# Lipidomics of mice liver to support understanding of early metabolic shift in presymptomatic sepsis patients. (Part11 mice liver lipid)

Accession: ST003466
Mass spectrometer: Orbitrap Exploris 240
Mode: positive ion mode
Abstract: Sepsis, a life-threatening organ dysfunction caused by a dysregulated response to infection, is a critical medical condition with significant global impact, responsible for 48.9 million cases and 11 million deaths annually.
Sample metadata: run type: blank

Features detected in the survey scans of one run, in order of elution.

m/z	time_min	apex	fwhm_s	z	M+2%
703.215	15.11	5.6e4	4	-	-
1062.780	15.11	5.3e4	5	-	-
745.457	15.11	5.1e4	6	-	-
499.816	15.12	4.9e4	5	-	-
733.543	15.13	7.4e4	5	-	-
1013.749	15.13	7.2e4	9	-	-
617.385	15.13	6.0e4	11	-	-
595.371	15.13	5.6e4	11	-	-
671.243	15.13	5.6e4	7	-	-
402.902	15.13	4.9e4	44	-	-
794.580	15.14	9.0e4	8	-	-
934.028	15.14	7.3e4	9	-	-
670.242	15.14	7.2e4	15	-	-
624.138	15.14	6.7e4	7	-	-
776.692	15.14	6.2e4	11	-	-
981.596	15.14	5.8e4	13	-	-
802.723	15.14	5.0e4	6	-	-
775.566	15.15	8.6e4	21	-	-
743.544	15.15	8.2e4	5	-	-
763.069	15.15	6.5e4	4	-	-
553.408	15.15	6.2e4	37	-	-
273.167	15.15	5.5e4	7	-	-
466.374	15.15	5.4e4	30	-	-
780.573	15.15	5.3e4	5	-	-
690.573	15.15	5.3e4	5	-	-
1110.359	15.16	1.8e5	3	1	81
1096.326	15.16	1.1e5	3	1	-
1095.325	15.16	9.7e4	3	-	-
585.443	15.16	9.6e4	11	-	-
733.551	15.16	8.4e4	5	-	-
789.079	15.16	7.5e4	11	-	-
643.151	15.16	7.3e4	20	-	-
287.200	15.16	5.2e4	8	-	-
983.714	15.16	5.1e4	7	-	-
786.578	15.17	9.6e4	5	-	-
832.607	15.17	8.7e4	11	-	-
894.999	15.17	7.4e4	18	-	-
635.502	15.17	6.2e4	10	-	-
363.311	15.17	5.4e4	62	-	-
573.441	15.17	4.9e4	9	-	-
557.445	15.19	5.2e4	43	-	-
607.960	15.19	5.0e4	7	-	-
661.495	15.20	8.9e4	16	-	-
811.603	15.20	7.6e4	42	-	-
992.884	15.20	7.3e4	11	1	-
686.202	15.20	5.1e4	6	-	-
708.372	15.20	5.1e4	4	-	-
614.572	15.20	4.8e4	5	-	-
554.855	15.20	4.7e4	20	-	-
936.823	15.21	1.7e5	9	1	-
941.778	15.21	1.2e5	9	1	-
1040.631	15.21	7.1e4	21	-	-
636.981	15.21	7.1e4	23	-	-
469.393	15.21	5.7e4	44	-	-
1024.621	15.21	5.3e4	43	-	-
391.342	15.21	5.2e4	10	-	-
965.716	15.21	5.1e4	6	-	-
745.455	15.21	4.7e4	7	-	-
790.588	15.22	9.9e4	11	-	-
908.791	15.22	7.7e4	11	-	-
933.694	15.22	6.6e4	10	-	-
788.579	15.22	5.2e4	3	-	-
656.494	15.22	5.2e4	19	-	-
647.458	15.22	5.0e4	4	-	-
559.425	15.22	4.6e4	18	-	-
702.413	15.22	4.6e4	7	-	-
821.502	15.22	4.5e4	9	-	-
309.227	15.22	4.5e4	15	-	-
984.726	15.23	8.8e4	22	-	-
685.204	15.23	8.7e4	31	-	-
875.986	15.23	8.2e4	24	-	-
776.573	15.23	8.0e4	20	-	-
232.897	15.23	7.7e4	74	-	-
894.662	15.23	7.5e4	5	-	-
784.575	15.23	7.4e4	14	-	-
300.202	15.23	5.0e4	28	-	-
793.916	15.23	5.0e4	7	-	-
529.414	15.23	4.9e4	10	-	-
379.306	15.23	4.6e4	10	-	-
913.747	15.24	6.3e4	11	-	-
964.852	15.24	5.6e4	11	1	-
757.556	15.24	5.3e4	7	-	-
796.086	15.24	4.9e4	6	-	-
906.848	15.25	1.7e5	7	-	-
615.454	15.25	4.6e4	9	-	-
765.574	15.26	5.8e4	17	-	-
776.473	15.26	5.6e4	40	-	-
658.477	15.26	5.5e4	5	-	-
733.543	15.27	5.8e4	16	-	-
849.626	15.27	5.6e4	9	-	-
611.185	15.27	4.9e4	17	-	-
619.528	15.27	4.8e4	11	-	-
439.382	15.28	7.0e4	51	-	-
301.148	15.28	5.3e4	9	-	-
740.675	15.28	5.1e4	7	-	-
875.651	15.30	7.2e4	10	-	-
239.008	15.30	7.2e4	169	-	-
579.361	15.30	6.0e4	11	-	-
717.600	15.31	1.7e5	12	1	-
754.692	15.31	6.4e4	7	-	-
817.276	15.31	5.9e4	18	-	-
767.563	15.31	5.1e4	3	-	-
585.109	15.31	4.9e4	5	-	-
653.407	15.31	4.7e4	17	-	-
768.708	15.32	1.0e5	9	-	-
733.577	15.32	6.8e4	9	-	-
1043.771	15.32	5.8e4	20	-	-
788.577	15.32	5.6e4	5	-	-
740.884	15.32	4.7e4	4	-	-
740.713	15.33	7.0e4	7	-	-
799.584	15.33	6.0e4	3	-	-
834.615	15.33	4.6e4	5	-	-
777.234	15.34	5.6e4	15	-	-
726.532	15.34	5.5e4	15	-	-
927.690	15.34	5.3e4	4	-	-
994.330	15.36	1.0e5	7	1	104
796.582	15.37	9.2e4	39	-	-
895.333	15.37	4.8e4	8	-	-
985.728	15.38	6.3e4	38	-	-
928.675	15.38	5.2e4	19	-	-
910.663	15.39	8.0e4	57	-	-
1043.272	15.39	5.9e4	18	-	-
590.551	15.39	4.8e4	14	-	-
1186.378	15.42	1.8e5	4	1	52
1184.378	15.42	1.3e5	4	1	-
1170.342	15.42	9.5e4	3	1	68
760.058	15.42	7.3e4	9	2	-
824.602	15.42	6.6e4	5	-	-
832.241	15.42	6.1e4	5	-	-
914.347	15.42	6.0e4	44	-	-
1035.681	15.42	5.8e4	53	-	-
628.587	15.42	5.6e4	19	-	-
703.215	15.42	5.3e4	24	-	-
847.618	15.42	5.2e4	3	-	-
842.707	15.42	4.8e4	15	-	-
601.374	15.42	4.8e4	7	-	-
649.517	15.43	6.3e4	22	-	-
301.148	15.43	5.3e4	9	-	-
555.177	15.43	4.7e4	4	-	-
617.548	15.44	6.7e4	16	-	-
740.884	15.44	5.9e4	8	-	-
334.915	15.45	6.6e4	55	-	-
674.504	15.45	5.0e4	22	-	-
843.711	15.45	4.7e4	11	-	-
801.587	15.46	9.6e4	9	-	-
898.667	15.46	5.7e4	18	-	-
749.548	15.46	5.2e4	19	-	-
863.636	15.46	5.0e4	11	-	-
814.597	15.47	5.2e4	7	-	-
447.346	15.48	6.6e4	63	-	-
680.692	15.48	6.6e4	12	-	-
809.593	15.48	5.9e4	6	-	-
836.623	15.48	5.6e4	21	-	-
865.632	15.49	7.8e4	6	-	-
818.276	15.49	6.1e4	36	-	-
746.700	15.49	6.0e4	13	-	-
659.480	15.49	5.0e4	12	-	-
865.528	15.49	4.7e4	9	-	-
724.718	15.50	7.8e4	12	1	-
864.637	15.50	6.1e4	20	-	-
701.860	15.50	5.1e4	13	-	-
469.296	15.52	5.9e4	24	-	-
792.578	15.52	5.9e4	4	-	-
294.867	15.52	4.9e4	26	-	-
806.593	15.53	5.6e4	3	-	-
780.574	15.53	5.1e4	7	-	-
993.742	15.53	5.1e4	25	-	-
847.618	15.53	5.0e4	13	-	-
604.456	15.54	7.5e4	4	-	-
894.999	15.54	7.2e4	31	-	-
801.588	15.54	6.6e4	10	-	-
832.607	15.54	6.3e4	18	1	-
840.624	15.54	5.9e4	34	-	-
765.061	15.54	5.8e4	12	-	-
673.495	15.54	5.0e4	9	-	-
298.347	15.54	4.6e4	19	-	-
791.587	15.56	7.2e4	34	-	-
741.544	15.56	4.9e4	5	-	-
352.306	15.57	5.2e4	16	-	-
953.376	15.57	4.7e4	6	-	-
757.556	15.58	7.7e4	11	-	-
413.266	15.58	6.3e4	46	-	-
856.724	15.58	5.0e4	13	-	-
956.707	15.58	4.7e4	9	-	-
534.284	15.58	4.7e4	7	-	-
934.880	15.59	1.5e5	8	1	-
743.547	15.59	7.4e4	9	-	-
1062.781	15.59	5.5e4	6	-	-
595.372	15.59	5.1e4	26	-	-
1069.350	15.60	1.1e5	5	1	66
877.647	15.60	6.6e4	5	-	-
1068.349	15.61	9.9e4	4	-	-
753.554	15.61	7.4e4	16	-	-
777.576	15.62	6.9e4	33	-	-
779.577	15.62	6.6e4	14	-	-
775.689	15.62	5.9e4	10	-	-
894.662	15.62	5.4e4	14	-	-
579.361	15.62	5.0e4	8	-	-
700.519	15.62	4.6e4	4	-	-
1243.360	15.64	8.1e4	3	1	-
772.568	15.64	7.6e4	18	-	-
387.214	15.64	5.8e4	53	-	-
861.679	15.64	5.4e4	11	-	-
663.166	15.64	5.3e4	17	-	-
1258.397	15.65	1.0e5	4	1	-
953.581	15.65	6.2e4	5	-	-
825.604	15.65	6.1e4	14	-	-
834.616	15.65	5.8e4	20	-	-
786.576	15.65	5.3e4	5	-	-
287.200	15.65	5.2e4	38	-	-
647.558	15.65	4.8e4	7	-	-
965.714	15.65	4.7e4	18	-	-
777.235	15.66	6.1e4	11	-	-
682.513	15.66	5.8e4	9	-	-
299.062	15.66	5.8e4	16	-	-
309.227	15.66	4.6e4	27	-	-
920.558	15.67	4.6e4	23	-	-
858.452	15.68	8.7e4	4	-	-
784.575	15.68	6.8e4	6	-	-
768.706	15.69	7.6e4	13	-	-
740.676	15.70	2.0e5	9	1	-
745.629	15.70	1.4e5	7	1	-
796.740	15.70	1.2e5	11	1	-
761.606	15.70	7.9e4	8	-	-
782.723	15.70	7.4e4	13	-	-
675.507	15.70	5.2e4	5	-	-
1090.740	15.70	4.8e4	12	-	-
953.276	15.71	8.7e4	3	2	-
1071.792	15.72	6.1e4	7	-	-
673.493	15.72	4.9e4	5	-	-
792.573	15.72	4.9e4	6	-	-
870.738	15.73	8.5e4	15	-	-
767.561	15.73	7.4e4	21	-	-
782.582	15.73	6.6e4	14	-	-
765.574	15.73	5.7e4	18	-	-
760.058	15.73	5.5e4	8	-	-
927.688	15.73	5.3e4	9	-	-
766.693	15.75	6.8e4	11	-	-
898.667	15.75	5.1e4	12	-	-
871.739	15.76	8.7e4	9	-	-
1014.251	15.76	6.9e4	40	-	-
431.858	15.76	4.7e4	6	-	-
841.617	15.76	4.6e4	4	-	-
788.578	15.76	4.6e4	10	-	-
690.499	15.77	8.1e4	17	-	-
911.665	15.77	7.7e4	39	-	-
611.185	15.77	5.0e4	16	-	-
891.669	15.78	6.9e4	10	-	-
866.779	15.78	6.4e4	6	1	-
1042.766	15.78	5.7e4	18	-	-
875.696	15.79	6.0e4	12	-	-
808.592	15.79	5.6e4	3	-	-
872.742	15.79	4.7e4	4	-	-
759.646	15.80	5.7e4	6	-	-
210.110	15.80	5.6e4	20	-	-
926.803	15.80	4.7e4	7	-	-
797.664	15.81	6.2e4	6	-	-
754.554	15.81	5.4e4	13	-	-
1144.368	15.82	9.4e4	3	-	-
1142.370	15.82	8.1e4	3	-	-
701.860	15.82	6.9e4	16	-	-
726.532	15.82	6.3e4	18	-	-
792.707	15.83	9.9e4	12	-	-
708.723	15.83	9.0e4	8	-	-
1320.379	15.83	8.8e4	3	-	-
301.142	15.83	7.2e4	55	-	-
675.509	15.83	5.2e4	5	-	-
1333.416	15.84	1.3e5	3	1	92
681.845	15.84	1.2e5	9	-	-
1318.381	15.84	1.0e5	3	-	-
1332.416	15.84	9.6e4	4	-	-
789.577	15.84	8.5e4	7	-	-
817.276	15.84	6.6e4	15	-	-
797.929	15.84	6.5e4	46	-	-
595.372	15.84	6.1e4	3	-	-
556.860	15.84	4.8e4	7	-	-
752.750	15.86	1.0e5	7	-	-
990.283	15.86	1.0e5	3	-	-
1043.770	15.86	8.0e4	6	-	-
477.302	15.86	6.3e4	15	-	-
656.619	15.86	6.0e4	12	-	-
403.353	15.86	5.8e4	42	-	-
408.919	15.86	5.0e4	19	-	-
643.485	15.87	1.3e5	22	-	-
754.691	15.87	1.2e5	12	1	-
760.550	15.87	9.2e4	17	-	-
884.754	15.87	9.1e4	6	-	-
513.322	15.87	7.8e4	34	-	-
718.532	15.87	7.6e4	11	-	-
482.856	15.87	6.9e4	77	-	-
818.724	15.87	6.7e4	11	-	-
302.142	15.87	5.1e4	6	-	-
674.504	15.87	5.1e4	10	-	-
1007.724	15.88	1.3e5	5	-	-
775.564	15.88	1.1e5	9	-	-
864.526	15.88	1.1e5	43	-	-
414.868	15.88	1.0e5	162	-	-
869.647	15.88	1.0e5	5	-	-
832.606	15.88	9.1e4	9	-	-
956.210	15.88	8.8e4	28	-	-
469.296	15.88	8.5e4	11	-	-
372.102	15.88	7.8e4	169	-	-
436.399	15.88	7.1e4	22	-	-
578.437	15.88	6.5e4	13	-	-
628.464	15.88	6.3e4	49	-	-
688.520	15.88	6.2e4	42	-	-
607.960	15.88	5.4e4	16	-	-
529.414	15.88	5.3e4	22	-	-
441.887	15.88	4.8e4	43	-	-
590.551	15.88	4.8e4	13	-	-
1388.178	15.89	2.0e5	4	1	-
731.535	15.89	1.4e5	5	-	-
527.435	15.89	1.3e5	28	-	-
780.708	15.89	1.2e5	7	-	-
755.552	15.89	1.2e5	9	-	-
774.732	15.89	1.2e5	9	-	-
697.513	15.89	9.1e4	5	-	-
666.001	15.89	8.7e4	35	-	-
752.884	15.89	8.7e4	3	-	-
837.291	15.89	8.5e4	26	-	-
811.598	15.89	8.4e4	5	-	-
875.985	15.89	8.1e4	27	-	-
617.466	15.89	7.6e4	69	-	-
789.079	15.89	7.3e4	5	-	-
665.461	15.89	7.2e4	48	-	-
327.008	15.89	6.8e4	25	-	-
717.522	15.89	6.5e4	7	-	-
609.882	15.89	6.2e4	11	-	-
585.109	15.89	6.1e4	16	-	-
672.526	15.89	5.6e4	46	-	-
793.710	15.89	5.1e4	9	-	-
556.442	15.90	1.9e5	386	-	-
695.021	15.90	1.1e5	7	-	-
803.589	15.90	9.5e4	5	-	-
817.944	15.90	9.5e4	17	-	-
786.575	15.90	9.0e4	11	-	-
236.168	15.90	8.5e4	39	-	-
673.414	15.90	8.3e4	9	-	-
573.359	15.90	6.8e4	61	-	-
425.365	15.90	6.5e4	67	-	-
610.624	15.90	6.3e4	59	-	-
312.362	15.90	6.2e4	142	-	-
623.387	15.90	5.6e4	6	-	-
340.931	15.90	5.6e4	5	-	-
617.385	15.90	5.0e4	24	-	-
700.427	15.91	1.0e5	172	-	-
896.769	15.91	1.0e5	4	-	-
702.214	15.91	9.7e4	24	-	-
1043.272	15.91	8.7e4	21	-	-
937.571	15.91	6.8e4	59	-	-
864.638	15.91	6.2e4	8	-	-
770.705	15.92	1.9e5	6	1	-
710.520	15.92	1.3e5	14	-	-
777.575	15.92	1.3e5	11	-	-
701.858	15.92	1.2e5	10	-	-
796.581	15.92	1.1e5	14	-	-
832.505	15.92	1.0e5	13	-	-
753.561	15.92	1.0e5	7	-	-
714.527	15.92	8.3e4	16	-	-
333.300	15.92	7.9e4	26	-	-
623.804	15.92	7.7e4	15	3	-
1014.251	15.92	7.7e4	15	-	-
836.620	15.92	7.7e4	5	-	-
933.693	15.92	6.6e4	7	-	-
565.567	15.92	6.5e4	75	-	-
746.560	15.92	6.5e4	40	-	-
789.246	15.92	6.4e4	7	-	-
498.363	15.92	5.6e4	4	-	-
300.202	15.92	5.3e4	28	-	-
784.721	15.93	1.6e5	5	-	-
767.562	15.93	1.2e5	7	-	-
927.189	15.93	9.6e4	81	-	-
607.458	15.93	9.0e4	16	-	-
584.437	15.93	8.0e4	19	-	-
672.491	15.93	6.1e4	10	-	-
820.603	15.93	5.8e4	5	-	-
551.848	15.93	5.5e4	14	-	-
226.891	15.93	5.2e4	3	-	-
759.901	15.94	1.7e5	7	-	-
600.468	15.94	1.4e5	411	-	-
730.705	15.94	1.2e5	8	-	-
598.453	15.94	1.1e5	320	-	-
806.722	15.94	8.8e4	11	-	-
749.548	15.94	7.5e4	17	-	-
734.528	15.94	7.5e4	12	-	-
821.605	15.94	7.4e4	12	-	-
587.868	15.94	7.3e4	24	-	-
464.374	15.94	6.7e4	142	-	-
427.267	15.94	6.4e4	25	-	-
965.713	15.94	6.1e4	16	-	-
298.347	15.94	5.9e4	5	-	-
776.573	15.95	9.3e4	24	-	-
760.058	15.95	8.1e4	8	2	-
954.834	15.95	8.1e4	8	-	-
798.930	15.95	8.1e4	5	-	-
784.576	15.95	7.3e4	5	-	-
557.445	15.95	5.3e4	4	-	-
391.342	15.95	5.1e4	6	-	-
615.455	15.95	4.9e4	7	-	-
424.897	15.96	1.6e5	280	-	-
